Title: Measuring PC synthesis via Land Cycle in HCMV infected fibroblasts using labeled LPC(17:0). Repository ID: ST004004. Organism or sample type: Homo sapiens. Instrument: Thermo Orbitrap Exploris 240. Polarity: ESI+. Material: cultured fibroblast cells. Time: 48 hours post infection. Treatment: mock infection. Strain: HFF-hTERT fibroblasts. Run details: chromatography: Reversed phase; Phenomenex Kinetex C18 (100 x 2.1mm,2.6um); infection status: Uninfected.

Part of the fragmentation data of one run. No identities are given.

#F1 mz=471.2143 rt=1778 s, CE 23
s [> 25 %]:
86.9025 140.8887 202.0655 250.7596 437.8423 471.2145
m [5–25 %]:
113.1446 224.9036

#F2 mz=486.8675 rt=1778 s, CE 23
s [> 25 %]:
112.0342 162.1728 186.1816 284.0504

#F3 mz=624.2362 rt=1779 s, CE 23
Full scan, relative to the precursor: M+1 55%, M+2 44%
s [> 25 %]:
104.1113 116.9674 146.8237 152.1375 166.0743 239.0952 289.1572 302.2959 394.2784

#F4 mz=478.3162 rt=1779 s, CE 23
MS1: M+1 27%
s [> 25 %]:
110.9319 226.2628 226.9141 379.8317

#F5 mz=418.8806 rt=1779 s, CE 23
s [> 25 %]:
64.8682 90.1164 103.9670 106.5335 111.5175 265.3776

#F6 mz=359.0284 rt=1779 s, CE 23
s [> 25 %]:
110.0483 118.8895 260.1664 272.1457

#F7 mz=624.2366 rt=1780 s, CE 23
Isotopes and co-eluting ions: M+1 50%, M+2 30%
s [> 25 %]:
88.9782 98.0906 102.9767 128.8472 135.0556 355.0008 538.8782 538.9296

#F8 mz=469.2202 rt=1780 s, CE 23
s [> 25 %]:
469.2198
m [5–25 %]:
66.1892 76.2483 112.7068 116.7570 430.8923

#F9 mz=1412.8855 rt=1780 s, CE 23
s [> 25 %]:
199.3239 323.9657 578.2452 691.5076

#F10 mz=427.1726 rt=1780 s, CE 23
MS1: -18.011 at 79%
s [> 25 %]:
427.1731
m [5–25 %]:
52.9162 168.9651 213.8908 221.7859

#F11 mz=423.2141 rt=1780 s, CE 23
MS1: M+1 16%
s [> 25 %]:
423.2144
m [5–25 %]:
62.0587 92.8721 107.1147 115.9692 138.9057 184.0786 285.2943

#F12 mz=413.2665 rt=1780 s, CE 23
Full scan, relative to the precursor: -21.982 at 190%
s [> 25 %]:
413.2665
m [5–25 %]:
56.2806 68.6142 71.4400 79.6846 83.4047 93.5820 107.8009 142.9831 173.7204 247.5043 272.6424 294.4666 345.9756

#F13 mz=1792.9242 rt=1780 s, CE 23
s [> 25 %]:
156.4742 171.7641 229.0737 393.2184 393.3765 532.3127 614.8814 649.2384

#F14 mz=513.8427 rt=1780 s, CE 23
s [> 25 %]:
65.6647 67.2160 68.8541 100.3637 139.3415 145.3746 241.8663 294.0390

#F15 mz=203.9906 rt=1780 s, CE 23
s [> 25 %]:
203.9902
m [5–25 %]:
76.0303 176.8902

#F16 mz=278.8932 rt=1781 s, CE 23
s [> 25 %]:
52.2256 78.1181 94.1443 104.4271 110.0844 159.4172 166.4160 196.6342

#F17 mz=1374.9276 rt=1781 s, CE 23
s [> 25 %]:
296.6658 388.2765

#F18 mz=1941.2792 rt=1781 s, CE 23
s [> 25 %]:
183.8433 226.4044 233.2774 233.3260 338.2375 452.1283 506.1012 674.1270 751.4916 803.4521 1008.1506

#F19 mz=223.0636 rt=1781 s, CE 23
s [> 25 %]:
223.0636
m [5–25 %]:
89.9826 97.9805

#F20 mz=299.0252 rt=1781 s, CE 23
s [> 25 %]:
52.0727 76.9659 170.1831 281.0508 291.2049

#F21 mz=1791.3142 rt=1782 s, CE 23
s [> 25 %]:
219.0125 219.8774 322.5229 350.0924 449.0317 626.0941 935.1490 1053.2164 1714.2300 1717.7690

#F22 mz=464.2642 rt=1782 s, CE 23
s [> 25 %]:
100.7148 113.9769 275.4880 298.5176 336.9691 411.8433

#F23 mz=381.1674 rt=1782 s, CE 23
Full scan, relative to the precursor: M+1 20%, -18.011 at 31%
s [> 25 %]:
381.1669
m [5–25 %]:
225.9445 295.1523 318.1731 351.7455 358.8786

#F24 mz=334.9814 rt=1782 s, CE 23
s [> 25 %]:
52.5290 56.3928 58.6818 67.1406 76.2959 109.4395 125.5235 139.6600 155.6942 205.0235 238.3953

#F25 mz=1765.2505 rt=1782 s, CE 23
s [> 25 %]:
215.7322 220.1552 229.1172 537.7414 673.4216 769.5999 869.6188 1423.4396 1581.5997

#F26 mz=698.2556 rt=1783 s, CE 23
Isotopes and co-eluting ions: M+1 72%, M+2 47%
s [> 25 %]:
88.9782 106.0745 157.8917 158.1476 200.0266 239.0952 242.7559 295.1030 312.3249 369.1233 371.1599

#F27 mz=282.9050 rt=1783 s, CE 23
s [> 25 %]:
160.1255 199.0214 201.8906

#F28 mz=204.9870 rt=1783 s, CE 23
s [> 25 %]:
204.9868
m [5–25 %]:
88.9782 93.0643

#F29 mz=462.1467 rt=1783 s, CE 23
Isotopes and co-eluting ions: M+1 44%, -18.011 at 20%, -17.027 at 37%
s [> 25 %]:
63.1010 76.1802 78.3382 84.3800 115.7244 118.7675 123.0167 129.7375 135.4103 177.7545 221.4828 330.6248

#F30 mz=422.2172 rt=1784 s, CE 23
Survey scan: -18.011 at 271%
s [> 25 %]:
61.5426 72.2503 72.4725 103.9859 108.4295 147.6967 189.6057 255.7393 261.4813 327.5262 366.5717

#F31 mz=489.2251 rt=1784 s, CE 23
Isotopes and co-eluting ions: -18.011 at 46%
s [> 25 %]:
489.2257
m [5–25 %]:
65.9391 72.8910 89.9131 300.1693 312.3772 360.6780 418.9944 454.9283

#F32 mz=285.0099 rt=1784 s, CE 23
s [> 25 %]:
78.4661 92.1620 102.6854 104.5483 113.7153 133.6699 149.5912 242.4739

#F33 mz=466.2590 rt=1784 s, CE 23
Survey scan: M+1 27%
s [> 25 %]:
61.6785 64.4936 79.3954 83.1734 144.6716 149.5867 157.2517 185.1507 292.5127 295.2670 391.9384

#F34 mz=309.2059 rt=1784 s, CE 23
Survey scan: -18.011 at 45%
s [> 25 %]:
54.5101 55.7148 62.2299 62.4590 88.8300 154.8545 160.0098 248.4313

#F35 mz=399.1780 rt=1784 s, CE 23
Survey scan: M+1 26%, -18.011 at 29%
s [> 25 %]:
399.1778
w [≤ 5 %]:
55.4067 57.6017 61.2566 70.5546 72.7972 83.1347 127.7166 177.1475 211.3190 307.6400

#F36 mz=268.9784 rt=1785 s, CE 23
s [> 25 %]:
95.9800 103.9304 152.8044 172.0159 242.1323

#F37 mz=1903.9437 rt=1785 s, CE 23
s [> 25 %]:
211.8051 412.2115 437.1993 996.0456 1672.1694 1688.2023

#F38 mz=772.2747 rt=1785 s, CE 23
s [> 25 %]:
80.9481 108.9362 194.9799 217.2719 221.0846 331.4089

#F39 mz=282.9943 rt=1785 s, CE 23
s [> 25 %]:
62.9717 102.1020 214.2122 219.1898 248.8775

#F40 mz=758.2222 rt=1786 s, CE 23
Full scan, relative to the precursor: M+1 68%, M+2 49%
s [> 25 %]:
281.0511 299.0616 355.0699 359.0290 415.0367 429.0889 503.1063
m [5–25 %]:
149.0449 167.0557 221.0848 225.0433 239.0955 341.0176 758.2224

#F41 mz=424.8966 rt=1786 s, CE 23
s [> 25 %]:
50.9553 92.1190 134.9907 199.9927 296.1879

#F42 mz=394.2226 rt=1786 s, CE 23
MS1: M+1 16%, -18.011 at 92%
s [> 25 %]:
68.9894 105.9531 117.9303 331.8837 386.6773 392.4020

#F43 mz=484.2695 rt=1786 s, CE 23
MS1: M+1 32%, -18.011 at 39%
s [> 25 %]:
56.9607 70.0261 102.0519 335.8979 452.7480 465.2464 484.2735

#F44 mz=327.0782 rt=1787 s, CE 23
s [> 25 %]:
79.2215 115.1795 117.5678 197.9767 208.5979 327.0786

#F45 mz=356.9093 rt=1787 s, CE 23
s [> 25 %]:
50.0728 167.8158 202.0888 236.2661 281.7086 287.0074 294.0309

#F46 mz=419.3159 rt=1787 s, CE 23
s [> 25 %]:
77.9806 91.0623 128.0381 152.8496 271.9949 282.9033 314.3720 379.3386 414.8363

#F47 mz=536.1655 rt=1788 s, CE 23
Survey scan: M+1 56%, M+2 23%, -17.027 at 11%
s [> 25 %]:
203.0850 281.0518 299.0615 503.1093
m [5–25 %]:
66.0054 103.1261 105.9146 149.0368 227.2261 239.0943 251.2874 291.0187 313.8741 354.2600

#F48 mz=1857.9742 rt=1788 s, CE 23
s [> 25 %]:
163.1867 165.1883 168.4491 197.8117 600.2397 680.7642 849.0079 1138.5913 1204.4551

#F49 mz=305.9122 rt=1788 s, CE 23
s [> 25 %]:
56.9570 96.0977 127.0041 142.0901

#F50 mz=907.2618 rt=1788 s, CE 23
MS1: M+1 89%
s [> 25 %]:
111.0736 313.8637 462.5280 546.0726 567.2661

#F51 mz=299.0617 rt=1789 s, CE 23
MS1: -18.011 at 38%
s [> 25 %]:
57.9321 65.9198 65.9622 76.9339 87.0909 159.0400 198.2468 225.2692 240.9430 299.0613

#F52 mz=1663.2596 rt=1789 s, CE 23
s [> 25 %]:
393.3540 475.5915 603.2836 651.3883

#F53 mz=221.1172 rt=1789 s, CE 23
s [> 25 %]:
90.9766 221.1171
m [5–25 %]:
77.9305 137.0617 152.9547

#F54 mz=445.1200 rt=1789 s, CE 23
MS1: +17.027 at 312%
s [> 25 %]:
140.8628 205.1396 215.0888 228.2745 283.2534 311.7700 359.0298 379.8048

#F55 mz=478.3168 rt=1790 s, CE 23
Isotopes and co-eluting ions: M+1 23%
s [> 25 %]:
155.1858 198.8011 263.7513 413.2995

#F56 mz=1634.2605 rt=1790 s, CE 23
s [> 25 %]:
162.3282 166.4595 223.5073 242.6740 425.3802 462.0104 501.0257 819.9176 910.9320 1248.5100 1292.4979 1505.6309 1599.7986

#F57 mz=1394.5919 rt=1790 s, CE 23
s [> 25 %]:
161.4240 180.4106 715.6156

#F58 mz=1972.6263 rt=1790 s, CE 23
s [> 25 %]:
153.8047 160.9803 170.9592 267.2061 335.2490 402.5811 592.8382 871.4878 980.4653 1063.0625 1773.4984

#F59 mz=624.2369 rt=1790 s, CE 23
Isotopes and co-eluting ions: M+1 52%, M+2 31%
s [> 25 %]:
203.1993 221.0846 256.9364 438.2437 474.3170 520.2711 583.1089

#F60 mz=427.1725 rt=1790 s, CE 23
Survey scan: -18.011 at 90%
s [> 25 %]:
427.1714
m [5–25 %]:
80.0581 86.9632 249.0345 313.1981 423.4223

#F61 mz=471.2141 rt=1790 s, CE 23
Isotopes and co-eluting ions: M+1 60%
s [> 25 %]:
471.2144
m [5–25 %]:
93.0922 197.1442 214.8032 434.7393

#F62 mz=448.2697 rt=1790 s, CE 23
s [> 25 %]:
112.8805 113.0591 113.1308 236.0485 272.2962 315.0930 353.1712

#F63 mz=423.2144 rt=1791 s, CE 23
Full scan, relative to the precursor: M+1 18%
s [> 25 %]:
423.2147
m [5–25 %]:
95.9817 143.0247 156.0367 298.7641 383.1678

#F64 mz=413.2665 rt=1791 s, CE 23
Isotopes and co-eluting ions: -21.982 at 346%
s [> 25 %]:
413.2660
m [5–25 %]:
78.9880 86.9349 94.0491 121.9322 165.9020

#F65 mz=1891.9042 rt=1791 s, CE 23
s [> 25 %]:
150.6820 163.0801 208.1966 261.5854 323.4731 653.5512 857.6425 861.9105 1212.3464 1212.6418 1464.9500 1512.0452

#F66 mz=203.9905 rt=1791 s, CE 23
s [> 25 %]:
203.9903
m [5–25 %]:
58.9675 71.0826 76.0331 88.9781 102.9246 107.0699

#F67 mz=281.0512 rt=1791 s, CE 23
s [> 25 %]:
65.9548 128.0553 156.9439 281.0523

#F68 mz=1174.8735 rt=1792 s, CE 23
s [> 25 %]:
172.0944 177.0357 185.0089 238.2928 777.1638 832.4753

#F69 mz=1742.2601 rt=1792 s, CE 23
s [> 25 %]:
152.5486 208.3773 276.7123 325.0819 422.3582 669.3207 764.4213 800.8840 988.9562 1673.1278

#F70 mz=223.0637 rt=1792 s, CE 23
s [> 25 %]:
223.0637
m [5–25 %]:
50.7100 74.6438 83.5715 86.5639 88.1429 89.6479

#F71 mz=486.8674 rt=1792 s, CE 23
s [> 25 %]:
53.8075 57.5181 70.4163 79.7709 83.6073 84.3418 127.2967 128.1217 131.9589 188.4780

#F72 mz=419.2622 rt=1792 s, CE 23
s [> 25 %]:
55.5721 69.7094 94.7901 115.2279 184.8843 188.9135 300.5504 388.5753

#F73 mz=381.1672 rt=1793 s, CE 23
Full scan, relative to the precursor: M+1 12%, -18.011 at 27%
s [> 25 %]:
381.1671
m [5–25 %]:
51.9737 53.5556 68.1971 93.7708 97.2429 98.7228 364.2582

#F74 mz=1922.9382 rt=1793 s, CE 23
s [> 25 %]:
152.7422 179.6778 213.5445 227.9393 237.7874 256.8460 366.9748 380.7350 408.1234 830.0591 838.0706 1281.4984 1319.9235 1426.6431

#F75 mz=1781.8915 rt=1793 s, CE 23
s [> 25 %]:
155.3344 156.6506 157.2675 206.2936 272.6858 292.9101 312.5829 343.5395 1274.9617

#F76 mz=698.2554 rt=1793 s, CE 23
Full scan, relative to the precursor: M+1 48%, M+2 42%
s [> 25 %]:
80.9477 84.8789 105.9289 117.0346 168.8835 239.0951 295.1032 312.3717 363.6933 443.3175 651.9032 686.5793

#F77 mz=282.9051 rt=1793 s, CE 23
s [> 25 %]:
110.8680 240.0960

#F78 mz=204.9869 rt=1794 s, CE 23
s [> 25 %]:
204.9867
m [5–25 %]:
67.0384 88.9780 93.0630 122.9873 142.8279 183.9418 201.1784 202.0887

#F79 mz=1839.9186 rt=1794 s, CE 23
s [> 25 %]:
161.7743 175.4888 175.5518 179.5009 206.3291 660.0695 998.0453 1031.1295 1330.5850 1414.3654

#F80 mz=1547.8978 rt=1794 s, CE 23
s [> 25 %]:
153.7070 194.0513 202.2684 202.6247 400.3418 548.3518 785.8876 1152.8927

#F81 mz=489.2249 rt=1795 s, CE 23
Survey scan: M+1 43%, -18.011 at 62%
s [> 25 %]:
489.2254
m [5–25 %]:
52.0347 84.9735 117.8650 220.1316 238.9426 303.3510 443.0270 465.6814 471.8768 480.8964

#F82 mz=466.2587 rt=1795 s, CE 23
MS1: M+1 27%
s [> 25 %]:
62.0774 123.1154 251.7338 298.7202

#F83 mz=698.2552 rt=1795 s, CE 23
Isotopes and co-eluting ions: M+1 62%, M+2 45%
s [> 25 %]:
225.0439 543.0776 588.8245 642.8764

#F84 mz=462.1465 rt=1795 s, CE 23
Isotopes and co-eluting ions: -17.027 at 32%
s [> 25 %]:
53.9863 55.5638 59.2343 87.7590 102.6761 102.6995 129.5888 204.7400 299.4267

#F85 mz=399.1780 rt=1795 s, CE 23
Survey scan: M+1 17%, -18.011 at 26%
s [> 25 %]:
399.1777
w [≤ 5 %]:
74.2079 78.9260 99.8243 102.6337 159.7450 238.0269

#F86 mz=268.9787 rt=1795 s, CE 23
s [> 25 %]:
73.9709 193.0915 206.8705

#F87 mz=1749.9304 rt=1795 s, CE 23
s [> 25 %]:
151.7794 171.7132 177.1248 207.6678 216.3329 260.5959 289.8546 422.9959 577.4343 935.3054

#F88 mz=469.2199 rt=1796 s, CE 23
s [> 25 %]:
104.8598 124.8558 151.1516 171.9924 181.0209 196.8202 225.8483 240.7723 404.4851 445.1983 457.8642 469.2200

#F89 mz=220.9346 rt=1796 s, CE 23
s [> 25 %]:
90.9766
m [5–25 %]:
82.0335

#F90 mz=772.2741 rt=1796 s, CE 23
s [> 25 %]:
88.9783 90.9773 221.0844 221.9545 258.2253 284.3067 435.4838

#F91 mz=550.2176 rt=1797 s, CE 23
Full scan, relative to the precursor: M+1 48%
s [> 25 %]:
61.0753 114.0287 140.8435 149.0223 304.7409 316.3329 434.2815 449.2947
